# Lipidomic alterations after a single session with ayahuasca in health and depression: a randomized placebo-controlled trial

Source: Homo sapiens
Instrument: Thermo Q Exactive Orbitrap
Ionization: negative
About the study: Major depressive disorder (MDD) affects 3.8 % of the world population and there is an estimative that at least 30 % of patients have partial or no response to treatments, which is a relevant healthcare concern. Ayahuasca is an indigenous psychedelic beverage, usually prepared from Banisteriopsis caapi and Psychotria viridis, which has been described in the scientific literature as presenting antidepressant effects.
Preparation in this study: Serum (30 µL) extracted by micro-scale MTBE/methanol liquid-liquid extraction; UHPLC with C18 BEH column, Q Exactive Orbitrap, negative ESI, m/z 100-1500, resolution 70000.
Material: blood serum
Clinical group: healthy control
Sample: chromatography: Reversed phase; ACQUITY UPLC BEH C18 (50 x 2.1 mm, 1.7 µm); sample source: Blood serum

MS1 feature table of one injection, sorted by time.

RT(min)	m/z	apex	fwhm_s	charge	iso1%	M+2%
10.90	215.1654	1.7e5	6	-	-	-
10.91	416.9759	3.7e5	36	-	-	-
10.91	494.5028	3.2e5	13	-	-	-
10.91	643.5554	2.5e5	17	-	-	-
10.91	360.0169	2.3e5	18	-	-	-
10.91	298.2471	2.2e5	8	-	-	-
10.91	213.0156	1.9e5	8	-	-	-
10.91	328.9591	1.9e5	15	-	-	-
10.91	403.2337	1.8e5	5	-	-	-
10.93	529.4630	4.5e5	4	-	-	-
10.93	508.5183	2.9e5	10	-	-	-
10.93	172.1425	2.3e5	11	-	-	-
10.93	347.1712	2.2e5	4	-	-	-
10.93	203.0297	1.8e5	9	-	-	-
10.94	227.0926	2.0e5	6	-	-	-
10.94	313.1295	1.9e5	7	-	-	-
10.95	791.7503	3.1e5	9	-	-	-
10.95	198.9757	2.7e5	11	-	-	-
10.95	289.1299	2.5e5	5	-	-	-
10.95	572.8767	2.3e5	7	-	-	-
10.95	500.9162	2.1e5	6	-	-	-
10.96	469.0294	3.1e5	37	-	-	-
10.96	285.2712	3.0e5	5	-	-	-
10.96	496.8906	2.5e5	4	-	-	-
10.96	483.0013	2.2e5	9	-	-	-
10.96	255.1241	1.9e5	4	-	-	-
10.96	312.9731	1.8e5	5	-	-	-
10.98	216.9945	4.4e5	32	-	-	-
10.98	317.0188	1.8e5	9	-	-	-
10.99	270.2523	2.6e5	16	-	-	-
10.99	549.3653	2.3e5	14	-	-	-
10.99	183.1027	2.3e5	21	-	-	-
11.00	654.5799	4.2e5	5	1	60	-
11.00	437.4366	3.6e5	17	-	-	-
11.00	438.9790	3.3e5	9	-	-	-
11.00	925.8104	2.9e5	3	-	-	-
11.00	309.1739	1.8e5	10	-	-	-
11.01	680.6203	3.5e5	4	-	-	-
11.01	395.3894	2.5e5	14	-	-	-
11.01	429.2498	2.4e5	10	-	-	-
11.01	422.3021	2.2e5	9	-	-	-
11.01	689.6815	2.0e5	6	-	-	-
11.02	543.2304	2.5e5	12	-	-	-
11.02	375.2390	2.1e5	3	-	-	-
11.02	389.0767	2.0e5	9	-	-	-
11.03	301.1659	2.8e5	19	-	-	-
11.03	299.1866	2.3e5	9	-	-	-
11.03	415.1975	2.2e5	14	-	-	-
11.05	772.5288	2.9e5	7	-	-	-
11.05	789.7708	2.7e5	10	-	-	-
11.05	315.1813	2.5e5	12	-	-	-
11.05	327.1452	2.0e5	9	-	-	-
11.06	536.5497	3.3e5	6	-	-	-
11.06	456.9348	2.8e5	6	-	-	-
11.06	719.7245	2.0e5	6	-	-	-
11.06	329.2335	1.9e5	5	-	-	-
11.07	834.5453	2.9e5	9	-	-	-
11.07	509.3556	2.8e5	10	-	-	-
11.07	199.1339	2.3e5	4	-	-	-
11.08	447.2713	2.7e5	47	-	-	-
11.08	313.1296	2.5e5	6	-	-	-
11.08	203.9827	2.4e5	6	-	-	-
11.08	101.0608	2.2e5	20	-	-	-
11.09	915.5584	2.8e5	5	-	-	-
11.09	287.1863	2.2e5	10	-	-	-
11.09	405.2132	2.1e5	9	-	-	-
11.11	362.9819	3.8e5	88	-	-	-
11.11	215.1290	2.1e5	7	-	-	-
11.11	150.0018	2.0e5	11	-	-	-
11.11	447.2245	1.7e5	7	-	-	-
11.12	507.4784	3.2e5	28	-	-	-
11.12	503.2867	2.3e5	7	-	-	-
11.12	211.1340	2.3e5	6	-	-	-
11.12	285.1347	2.0e5	6	-	-	-
11.12	141.0617	1.8e5	6	-	-	-
11.13	877.5309	3.5e5	17	-	-	-
11.14	749.5525	4.4e5	5	1	62	-
11.14	840.5762	3.7e5	22	-	-	-
11.14	475.2550	3.3e5	24	-	-	-
11.14	740.5240	3.1e5	6	-	-	-
11.14	289.1297	2.4e5	12	-	-	-
11.14	144.1110	2.0e5	6	-	-	-
11.14	410.1629	2.0e5	5	-	-	-
11.14	155.1077	1.9e5	7	-	-	-
11.15	1042.5294	4.1e5	13	-	-	-
11.15	839.5750	4.0e5	17	-	-	-
11.15	509.3540	3.0e5	4	-	-	-
11.15	868.6070	2.5e5	6	-	-	-
11.15	831.8156	2.3e5	6	-	-	-
11.15	919.5680	2.3e5	8	-	-	-
11.15	477.2707	1.9e5	7	-	-	-
11.17	141.0119	4.0e5	13	-	-	-
11.17	487.2908	2.6e5	23	-	-	-
11.17	1063.5751	2.4e5	8	-	-	-
11.17	651.2466	2.1e5	6	-	-	-
11.18	937.5962	3.6e5	15	-	-	-
11.18	951.5637	2.7e5	8	-	-	-
11.18	285.0263	2.5e5	22	-	-	-
11.19	875.5708	3.8e5	11	1	85	-
11.19	1003.6072	3.5e5	12	-	-	-
